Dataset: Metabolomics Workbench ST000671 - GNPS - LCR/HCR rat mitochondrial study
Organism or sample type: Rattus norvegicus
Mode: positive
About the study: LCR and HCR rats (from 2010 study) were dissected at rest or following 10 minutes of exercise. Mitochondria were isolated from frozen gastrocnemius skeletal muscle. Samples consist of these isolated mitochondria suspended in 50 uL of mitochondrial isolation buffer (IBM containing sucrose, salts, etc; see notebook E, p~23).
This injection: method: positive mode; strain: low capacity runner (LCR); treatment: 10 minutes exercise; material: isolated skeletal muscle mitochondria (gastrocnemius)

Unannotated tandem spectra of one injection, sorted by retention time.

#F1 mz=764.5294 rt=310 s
strong (>30%): 575.5046 764.5317
medium (5-30%): 143.1535 277.2118 579.5398 747.5187
weak (<5%): 121.0618 165.1225 177.1180 184.0668 356.2745 576.4161 602.4088 647.4066 746.5190 747.5471

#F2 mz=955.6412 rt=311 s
strong (>30%): 955.6470
weak (<5%): 564.3587 664.4554

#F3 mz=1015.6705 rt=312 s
strong (>30%): 1015.6740
medium (5-30%): 1010.7425

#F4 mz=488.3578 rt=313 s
strong (>30%): 471.3281 488.3558
medium (5-30%): 165.0877 277.2096 359.2047
weak (<5%): 121.0623 133.0873 177.1130

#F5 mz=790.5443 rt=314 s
strong (>30%): 790.5405
medium (5-30%): 184.0744 601.5184 649.4988 649.5199
weak (<5%): 163.1152

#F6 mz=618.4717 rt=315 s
strong (>30%): 618.4775
medium (5-30%): 153.0902
weak (<5%): 133.0674

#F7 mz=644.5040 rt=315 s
strong (>30%): 644.4993
medium (5-30%): 515.3801 627.4628
weak (<5%): 74.0988 121.0635 459.2955 515.3513

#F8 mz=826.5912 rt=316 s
strong (>30%): 808.5770 826.5933
medium (5-30%): 184.0725 790.4245 808.6140
weak (<5%): 251.2329 767.4850 791.5836

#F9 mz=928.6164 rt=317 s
strong (>30%): 651.5302 928.6192
medium (5-30%): 911.5718
weak (<5%): 131.0893 339.2883 911.5424 911.6268 925.6665

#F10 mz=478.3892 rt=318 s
strong (>30%): 88.1129 478.3884
medium (5-30%): 88.0756

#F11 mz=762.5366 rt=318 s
strong (>30%): 762.5404
medium (5-30%): 219.1708 220.1778 633.3244 633.3583 745.4808
weak (<5%): 184.0716 220.1639 220.1886 311.1477 575.5310 576.5143 621.5111 632.3320 702.3234 760.1032

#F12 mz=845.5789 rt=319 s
strong (>30%): 785.4659 845.5694
medium (5-30%): 564.3477
weak (<5%): 217.1660 219.1704 313.2706 431.1880 505.2208 640.3483 650.5270 662.4896

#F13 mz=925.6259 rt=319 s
strong (>30%): 211.1268 277.2193 602.3558 922.7297

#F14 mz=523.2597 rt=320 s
strong (>30%): 523.2534
medium (5-30%): 159.0782 215.0809
weak (<5%): 107.0505 131.0833

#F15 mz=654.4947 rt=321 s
strong (>30%): 119.0824 461.4292 637.2966 637.3361
medium (5-30%): 461.4656 581.2492 637.2842
weak (<5%): 233.1828

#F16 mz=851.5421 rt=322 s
strong (>30%): 851.5312
medium (5-30%): 668.4597 668.4871 792.4555 792.4739
weak (<5%): 184.0747 791.4562 791.4869 792.5176 833.6021

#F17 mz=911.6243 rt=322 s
strong (>30%): 651.5325 911.6354
medium (5-30%): 298.9971 327.2845 807.4377 826.5173 848.4323
weak (<5%): 479.1710

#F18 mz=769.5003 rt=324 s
strong (>30%): 769.4941
medium (5-30%): 575.5110

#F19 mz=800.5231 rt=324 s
strong (>30%): 800.5281
medium (5-30%): 617.4510 741.4447
weak (<5%): 184.0734 617.4944 741.4056

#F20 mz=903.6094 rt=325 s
strong (>30%): 626.5188
medium (5-30%): 341.3062 625.5139 886.5468
weak (<5%): 219.1725 339.2974 342.3143 552.3596 624.5289 770.5074 798.4905

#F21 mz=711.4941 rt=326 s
strong (>30%): 711.4940
weak (<5%): 59.0599

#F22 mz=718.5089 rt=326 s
strong (>30%): 718.5068
medium (5-30%): 184.0742 577.4644
weak (<5%): 133.0882 165.0896 233.1882

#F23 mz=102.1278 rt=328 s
strong (>30%): 102.1300
medium (5-30%): 60.0470 60.0841
weak (<5%): 58.0716

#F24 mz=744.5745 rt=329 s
strong (>30%): 744.5723
medium (5-30%): 100.1135 640.3310
weak (<5%): 185.0750 603.5427

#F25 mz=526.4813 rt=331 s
strong (>30%): 100.1142 239.0945 385.2763 491.3924
medium (5-30%): 221.0831 526.4840

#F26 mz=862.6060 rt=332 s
strong (>30%): 804.5513 862.5968
medium (5-30%): 184.0728 677.5510 777.5193 802.4974 804.5872
weak (<5%): 339.1634 775.4940 845.5007

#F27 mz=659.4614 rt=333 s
strong (>30%): 659.4596
medium (5-30%): 659.2771 659.5146

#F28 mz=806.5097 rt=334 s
strong (>30%): 184.0725
medium (5-30%): 185.0757 186.0768 219.1723 370.1749 588.3373 803.9768

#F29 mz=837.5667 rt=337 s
strong (>30%): 652.5342 696.5050 837.5751
medium (5-30%): 577.5232 651.5376 696.5311
weak (<5%): 81.0736 177.1121 398.2665 695.4844 695.5272 752.5212 754.5261

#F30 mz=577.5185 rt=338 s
strong (>30%): 560.3882 577.5203
medium (5-30%): 278.2248 448.2586
weak (<5%): 57.0712 133.0841 134.0879 149.0905 165.0882 177.1086 233.1923 234.1923 277.2182 310.1964 321.2458 353.2051 403.2366 448.2816
